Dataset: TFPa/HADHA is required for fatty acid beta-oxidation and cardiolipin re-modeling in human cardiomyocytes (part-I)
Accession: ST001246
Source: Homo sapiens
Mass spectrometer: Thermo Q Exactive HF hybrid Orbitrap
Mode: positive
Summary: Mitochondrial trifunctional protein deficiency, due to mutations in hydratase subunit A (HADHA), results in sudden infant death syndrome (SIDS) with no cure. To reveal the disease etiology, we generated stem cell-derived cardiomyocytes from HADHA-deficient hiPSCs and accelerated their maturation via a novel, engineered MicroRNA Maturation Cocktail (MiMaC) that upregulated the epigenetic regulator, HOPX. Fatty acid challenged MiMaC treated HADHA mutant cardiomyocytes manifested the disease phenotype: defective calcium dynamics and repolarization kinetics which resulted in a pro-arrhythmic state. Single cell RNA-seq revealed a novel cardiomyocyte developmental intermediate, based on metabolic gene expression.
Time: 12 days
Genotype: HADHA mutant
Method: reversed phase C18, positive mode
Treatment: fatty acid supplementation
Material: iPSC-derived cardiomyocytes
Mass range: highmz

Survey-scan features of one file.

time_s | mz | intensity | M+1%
268 | 1587.5640 | 5.8e4 | 72
268 | 1635.5432 | 5.5e4 | 99
268 | 1943.8349 | 5.2e4 | -
268 | 1214.7659 | 5.1e4 | -
268 | 1970.8483 | 5.0e4 | 125
268 | 1603.5748 | 5.0e4 | -
268 | 1222.2967 | 4.8e4 | 111
268 | 1997.8300 | 4.5e4 | -
268 | 1735.0674 | 5.2e4 | 124
268 | 1209.2845 | 5.1e4 | 88
268 | 1630.5623 | 4.5e4 | 114
268 | 1558.0856 | 7.2e5 | 103
268 | 1608.1038 | 5.0e5 | 105
268 | 1525.1371 | 3.2e5 | 93
268 | 1253.7752 | 2.7e5 | 80
268 | 1547.1175 | 2.2e5 | -
268 | 1622.0601 | 1.3e5 | 95
268 | 1592.0841 | 1.3e5 | -
268 | 1713.1013 | 1.1e5 | 98
268 | 1669.0422 | 9.3e4 | -
268 | 1711.0639 | 9.1e4 | 89
268 | 1573.5957 | 8.2e4 | -
268 | 1444.0732 | 7.3e4 | -
268 | 1572.0818 | 7.2e4 | 96
268 | 1559.5829 | 7.2e4 | 101
268 | 1653.0049 | 6.9e4 | -
268 | 1652.0810 | 6.7e4 | -
268 | 1592.5627 | 5.8e4 | 182
268 | 1626.5557 | 5.8e4 | 70
268 | 1609.5572 | 5.4e4 | 110
268 | 1947.8505 | 5.3e4 | -
268 | 1650.5469 | 5.2e4 | 97
268 | 1740.1057 | 5.1e4 | -
268 | 1638.5419 | 5.0e4 | 112
268 | 1230.2801 | 4.6e4 | -
268 | 1977.8405 | 4.5e4 | 109
268 | 1420.0642 | 4.5e4 | 94
268 | 1570.5723 | 4.4e4 | 149
268 | 1645.5414 | 4.4e4 | -
269 | 1584.1029 | 7.0e5 | 89
269 | 1534.0835 | 3.6e5 | 84
269 | 1634.1186 | 3.0e5 | 102
269 | 1567.0636 | 1.6e5 | 82
269 | 1566.0389 | 1.6e5 | -
269 | 1617.0795 | 1.6e5 | 68
269 | 1665.0869 | 1.5e5 | -
269 | 1626.0833 | 1.5e5 | -
269 | 1518.0532 | 1.4e5 | 85
269 | 1690.0838 | 1.3e5 | 82
269 | 1662.0622 | 1.2e5 | -
269 | 1667.0980 | 1.2e5 | 61
269 | 1606.0951 | 9.7e4 | -
269 | 1585.6001 | 9.5e4 | 70
269 | 1468.0390 | 7.9e4 | 69
269 | 1636.0066 | 7.4e4 | -
269 | 1391.0231 | 7.4e4 | 120
269 | 1679.0262 | 6.8e4 | -
269 | 1265.7855 | 6.6e4 | -
269 | 1574.5708 | 6.3e4 | -
269 | 1584.5739 | 6.0e4 | -
269 | 1267.7490 | 6.0e4 | 74
269 | 1244.2930 | 6.0e4 | 106
269 | 1622.5610 | 5.9e4 | 217
269 | 1239.7751 | 5.7e4 | -
269 | 1668.0044 | 5.6e4 | -
269 | 1615.0267 | 5.6e4 | -
269 | 1245.7703 | 5.5e4 | -
269 | 1218.3223 | 5.5e4 | 154
269 | 1579.5735 | 5.2e4 | -
269 | 1663.5420 | 5.1e4 | 71
269 | 1677.0117 | 5.1e4 | -
269 | 1654.5352 | 4.9e4 | 156
269 | 1996.8529 | 4.8e4 | -
269 | 1932.8709 | 4.8e4 | -
269 | 1647.5599 | 4.6e4 | 248
269 | 1701.0135 | 4.6e4 | -
269 | 1257.2999 | 4.6e4 | 92
269 | 1252.2765 | 4.5e4 | 88
269 | 1227.2650 | 4.5e4 | 110
269 | 1667.5404 | 4.4e4 | -
269 | 1442.0257 | 4.4e4 | -
269 | 1939.8553 | 4.4e4 | -
269 | 1594.5675 | 4.3e4 | 99
269 | 1682.0545 | 5.9e4 | -
269 | 1726.0208 | 5.5e4 | 98
269 | 1625.5462 | 5.2e4 | -
269 | 1994.8531 | 4.9e4 | -
269 | 1598.5885 | 4.8e4 | 85
269 | 1242.7949 | 4.7e4 | 92
269 | 1693.0501 | 4.6e4 | -
269 | 1514.1111 | 4.9e5 | -
269 | 1599.0595 | 2.1e5 | 86
269 | 1544.0719 | 1.6e5 | 88
269 | 1649.0792 | 1.5e5 | 92
269 | 1640.0748 | 1.2e5 | -
269 | 1516.0275 | 9.9e4 | 105
269 | 1673.0760 | 8.3e4 | 74
269 | 1633.0314 | 8.2e4 | -
269 | 1706.1667 | 7.8e4 | 90
269 | 1340.8976 | 6.8e4 | 130
